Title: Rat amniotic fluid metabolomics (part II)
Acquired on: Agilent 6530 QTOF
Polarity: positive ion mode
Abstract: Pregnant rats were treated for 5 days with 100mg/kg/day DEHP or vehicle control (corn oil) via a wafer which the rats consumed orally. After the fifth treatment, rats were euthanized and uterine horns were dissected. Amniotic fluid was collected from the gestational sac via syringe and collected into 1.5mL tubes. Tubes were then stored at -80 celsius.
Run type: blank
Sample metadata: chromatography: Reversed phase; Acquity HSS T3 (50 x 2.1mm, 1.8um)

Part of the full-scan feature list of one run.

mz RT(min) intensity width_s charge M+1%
127.965 27.47 9.1e3 5 - -
167.013 27.56 2.6e4 139 - -
127.957 27.56 8.9e3 23 - -
127.979 27.56 6.3e3 5 - -
167.063 27.57 6.1e3 10 - -
727.564 27.61 1.2e4 10 1 57
185.991 27.61 4.1e3 70 - -
683.522 27.63 4.0e3 7 1 52
369.353 27.66 1.0e4 21 - -
167.067 27.66 5.8e3 6 1 14
156.986 27.66 3.8e3 133 - -
743.560 27.67 4.2e3 25 - -
689.577 27.69 1.5e4 20 - -
182.972 27.69 3.7e3 42 - -
711.639 27.71 5.0e3 12 - -
920.739 27.71 4.7e3 76 - -
710.647 27.73 8.7e3 16 - -
815.702 27.76 2.6e4 11 1 51
427.328 27.76 2.1e4 11 2 58
837.682 27.76 1.7e4 7 1 51
155.003 27.83 5.7e3 139 - -
648.630 27.86 4.7e3 8 1 54
337.106 27.93 4.6e3 17 1 23
127.983 28.03 6.1e3 3 - -
628.602 28.04 8.5e3 7 1 45
141.962 28.07 8.8e3 139 - -
182.973 28.07 3.9e3 41 1 20
895.736 28.08 2.4e4 52 1 61
684.627 28.08 5.5e3 8 1 51
127.980 28.09 6.0e3 3 - -
127.957 28.10 9.1e3 15 - -
838.665 28.10 3.7e3 19 1 40
331.258 28.14 8.1e3 9 2 45
605.549 28.15 4.1e3 9 - -
74.097 28.19 3.7e3 114 - -
152.947 28.19 3.6e3 135 - -
659.598 28.21 4.2e3 9 - -
658.612 28.21 7.6e3 9 - -
337.106 28.25 5.2e3 29 - -
852.686 28.26 5.2e3 12 - -
445.820 28.26 4.6e3 10 2 63
167.067 28.27 5.8e3 6 - -
654.616 28.29 5.8e3 8 1 51
214.918 28.29 5.4e3 139 - -
881.747 28.30 1.2e4 79 1 29
127.956 28.32 8.7e3 28 - -
127.981 28.32 6.1e3 9 - -
92.474 28.36 4.4e3 134 - -
897.740 28.37 5.7e3 54 - -
127.984 28.37 5.7e3 3 - -
188.918 28.40 7.1e3 134 - -
458.827 28.42 1.0e4 14 2 59
900.684 28.44 8.6e3 11 - -
127.980 28.44 6.0e3 15 - -
878.702 28.45 1.1e4 13 - -
659.526 28.45 4.6e3 12 - -
176.953 28.46 7.9e3 133 - -
901.687 28.46 5.2e3 12 - -
671.561 28.49 1.2e4 10 1 46
167.064 28.50 5.9e3 8 - -
743.561 28.51 5.0e3 11 1 57
673.577 28.54 6.7e3 11 - -
933.724 28.54 3.9e3 32 - -
685.543 28.60 4.3e3 12 - -
855.732 28.61 4.7e3 33 - -
185.111 28.62 4.6e3 66 - -
337.107 28.63 4.9e3 21 - -
853.725 28.66 1.7e4 31 1 66
167.067 28.66 6.0e3 7 - -
727.566 28.67 4.1e3 8 - -
719.575 28.69 5.4e3 39 - -
895.981 28.71 5.9e3 14 1 63
727.754 28.72 4.1e3 8 1 57
854.963 28.73 1.1e4 39 1 39
127.982 28.73 6.0e3 14 - -
185.127 28.73 4.6e3 62 - -
211.956 28.73 4.1e3 75 - -
188.993 28.74 4.0e3 67 - -
743.756 28.75 5.5e3 7 1 52
167.075 28.76 6.0e3 5 - -
853.961 28.81 1.8e4 43 - -
167.078 28.81 6.0e3 5 - -
182.989 28.82 3.8e3 53 - -
156.993 28.83 3.7e3 7 - -
98.958 28.84 4.3e3 38 - -
127.958 28.85 8.1e3 16 - -
671.736 28.86 4.2e3 15 - -
719.766 28.88 5.4e3 33 - -
672.788 28.89 5.1e3 11 1 54
717.787 28.97 7.7e3 22 - -
127.981 29.00 5.7e3 3 - -
718.791 29.01 4.3e3 21 - -
167.079 29.03 5.4e3 9 - -
685.715 29.11 6.7e3 10 1 49
613.610 29.13 6.3e3 10 - -
127.958 29.15 8.3e3 43 - -
127.982 29.15 6.4e3 14 - -
703.745 29.20 6.4e3 12 1 57
672.797 29.22 2.4e4 9 1 51
139.991 29.26 3.9e3 75 - -
924.014 29.34 4.4e3 55 - -
127.983 29.37 6.0e3 21 - -
922.010 29.44 1.7e4 54 - -
144.984 29.44 3.9e3 31 - -
661.705 29.47 2.3e4 10 1 47
923.014 29.48 1.1e4 55 - -
839.903 29.53 7.7e3 24 - -
840.907 29.57 4.8e3 23 1 35
144.984 29.59 3.8e3 28 - -
634.689 29.61 4.4e3 9 1 45
127.970 29.70 6.9e3 5 - -
127.958 29.76 8.3e3 7 - -
713.769 29.77 6.0e3 24 - -
185.129 29.80 3.9e3 10 - -
647.722 29.85 5.0e3 12 1 44
167.074 29.87 6.1e3 10 - -
889.936 29.92 7.6e3 47 - -
919.993 29.99 5.0e3 79 - -
